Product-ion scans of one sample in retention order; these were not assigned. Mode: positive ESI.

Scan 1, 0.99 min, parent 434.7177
115.085 , 55; 143.082 , 38; 169.100 , 85; 170.078 , 44; 187.105 , 41; 242.109 , 36; 244.131 , 88; 414.199 , 59; 427.243 , 100; 428.251 , 41

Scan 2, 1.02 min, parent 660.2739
97.031 , 14; 115.041 , 11; 152.057 , 18; 200.129 , 27; 228.126 , 9; 246.135 , 100; 247.135 , 16; 264.139 , 8; 378.176 , 8; 642.256 , 9

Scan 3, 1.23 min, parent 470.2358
86.097 , 61; 152.058 , 94; 155.119 , 73; 187.109 , 65; 200.131 , 74; 209.091 , 80; 252.137 , 62; 304.151 , 64; 427.242 , 87; 455.233 , 100

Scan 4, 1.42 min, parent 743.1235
105.068 , 14; 122.095 , 9; 152.057 , 11; 201.086 , 6; 355.174 , 6; 360.652 , 5; 461.220 , 6; 540.015 , 8; 622.028 , 100; 623.027 , 13

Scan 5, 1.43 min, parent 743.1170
105.070 , 25; 109.067 , 5; 122.099 , 28; 138.055 , 7; 483.210 , 5; 580.986 , 5; 605.382 , 5; 622.031 , 100; 623.042 , 11; 669.198 , 5

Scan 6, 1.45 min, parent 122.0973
77.038 , 31; 79.055 , 31; 95.051 , 7; 96.995 , 7; 103.054 , 51; 105.042 , 7; 105.070 , 100; 106.075 , 10

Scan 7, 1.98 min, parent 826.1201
146.062 , 11; 159.100 , 4; 188.072 , 38; 205.099 , 14; 499.299 , 4; 531.075 , 4; 622.027 , 100; 623.038 , 10; 657.947 , 5

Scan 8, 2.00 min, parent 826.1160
188.070 , 37; 205.093 , 6; 622.029 , 100; 623.032 , 23

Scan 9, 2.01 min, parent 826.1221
188.072 , 47; 189.074 , 6; 205.098 , 20; 622.028 , 100; 623.034 , 11

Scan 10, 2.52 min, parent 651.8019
171.080 , 22; 197.128 , 18; 244.130 , 100; 245.132 , 14; 260.124 , 99; 261.130 , 26; 310.213 , 13; 409.282 , 13; 440.251 , 29; 527.246 , 13

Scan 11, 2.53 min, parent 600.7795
86.060 , 11; 171.077 , 20; 173.093 , 100; 177.102 , 13; 188.103 , 11; 284.161 , 15; 371.156 , 9; 460.260 , 14; 488.249 , 12; 541.223 , 31

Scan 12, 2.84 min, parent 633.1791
86.098 , 13; 120.082 , 5; 183.147 , 4; 256.130 , 6; 284.128 , 21; 303.083 , 7; 331.099 , 10; 332.103 , 5; 381.216 , 4; 633.181 , 100

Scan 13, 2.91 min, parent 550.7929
110.072 , 14; 136.075 , 22; 217.134 , 22; 230.114 , 100; 231.121 , 16; 236.151 , 14; 245.130 , 21; 252.134 , 23; 337.228 , 33; 401.210 , 14

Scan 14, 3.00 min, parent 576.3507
86.096 , 52; 196.078 , 17; 205.098 , 20; 231.170 , 51; 255.146 , 18; 286.966 , 19; 302.150 , 100; 391.228 , 25; 400.300 , 17; 450.178 , 22

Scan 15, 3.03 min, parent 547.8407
129.103 , 35; 231.175 , 66; 302.159 , 33; 314.209 , 26; 327.689 , 34; 334.156 , 29; 362.720 , 36; 376.215 , 100; 376.718 , 30; 377.218 , 26

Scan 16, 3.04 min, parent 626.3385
86.097 , 8; 223.157 , 4; 337.235 , 4; 373.968 , 4; 539.999 , 4; 541.020 , 11; 623.035 , 100; 624.032 , 38

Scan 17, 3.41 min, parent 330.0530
144.997 , 36; 156.012 , 44; 177.057 , 32; 193.200 , 34; 206.925 , 35; 216.912 , 33; 218.029 , 53; 254.878 , 34; 270.920 , 37; 311.080 , 100

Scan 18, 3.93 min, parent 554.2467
201.164 , 4; 252.732 , 4; 310.144 , 4; 410.485 , 4; 412.079 , 4; 518.232 , 7; 536.238 , 15; 538.236 , 6; 548.032 , 3; 554.249 , 100

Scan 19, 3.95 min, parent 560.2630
225.987 , 3; 242.956 , 3; 277.211 , 2; 290.862 , 3; 513.294 , 3; 518.222 , 3; 524.240 , 2; 554.246 , 3; 558.244 , 4; 560.264 , 100

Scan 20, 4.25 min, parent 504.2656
99.988 , 5; 344.073 , 6; 363.662 , 5; 393.003 , 5; 436.518 , 5; 440.258 , 5; 450.223 , 6; 486.247 , 10; 487.260 , 10; 504.263 , 100

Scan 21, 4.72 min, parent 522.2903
133.110 , 12; 148.002 , 100; 230.927 , 12; 277.114 , 12; 336.133 , 13; 361.249 , 13; 381.160 , 13; 397.273 , 35; 486.262 , 44; 504.273 , 23

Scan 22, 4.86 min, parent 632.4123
355.263 , 100; 356.266 , 25; 357.269 , 5; 373.275 , 19; 431.279 , 12; 447.241 , 15; 448.246 , 5; 465.255 , 24; 466.256 , 7; 483.260 , 4

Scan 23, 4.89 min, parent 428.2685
213.165 , 4; 245.155 , 6; 355.264 , 100; 356.266 , 32; 373.273 , 5; 411.221 , 6

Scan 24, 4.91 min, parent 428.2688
245.153 , 6; 355.264 , 100; 356.266 , 20; 373.273 , 4; 411.219 , 4

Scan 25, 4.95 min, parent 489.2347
227.143 , 13; 263.117 , 12; 429.232 , 19; 431.229 , 12; 431.274 , 58; 432.275 , 13; 433.237 , 16; 447.239 , 49; 453.258 , 27; 465.252 , 100

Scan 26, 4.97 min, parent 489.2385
80.948 , 68; 355.258 , 25; 393.218 , 26; 411.226 , 42; 429.232 , 23; 431.280 , 44; 447.243 , 71; 453.258 , 37; 454.263 , 25; 465.255 , 100

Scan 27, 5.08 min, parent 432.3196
84.079 , 60; 93.069 , 62; 119.086 , 66; 139.050 , 59; 187.150 , 53; 206.930 , 100; 339.274 , 75; 368.074 , 66; 415.303 , 96; 426.270 , 85

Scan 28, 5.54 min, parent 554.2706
84.043 , 11; 140.068 , 100; 152.056 , 14; 159.118 , 11; 244.872 , 12; 354.848 , 13; 386.843 , 10; 404.879 , 11; 437.190 , 13; 487.250 , 11

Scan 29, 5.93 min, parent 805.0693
415.283 , 100; 416.286 , 21; 433.293 , 16

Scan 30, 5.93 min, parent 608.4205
339.270 , 9; 357.280 , 100; 358.284 , 26; 359.287 , 5; 412.274 , 7; 431.250 , 16; 432.251 , 5; 449.261 , 27; 450.260 , 6; 467.269 , 14

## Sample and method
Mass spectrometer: maXis
Study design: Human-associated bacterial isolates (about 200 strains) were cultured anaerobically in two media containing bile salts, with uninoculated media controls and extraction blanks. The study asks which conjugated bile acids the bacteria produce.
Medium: fecal culture medium with bile salts
Extract: methanol
Strain: Enterococcus faecium E417
Run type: medium control
Method: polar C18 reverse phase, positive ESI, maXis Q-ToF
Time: 72 h anaerobic incubation
Title: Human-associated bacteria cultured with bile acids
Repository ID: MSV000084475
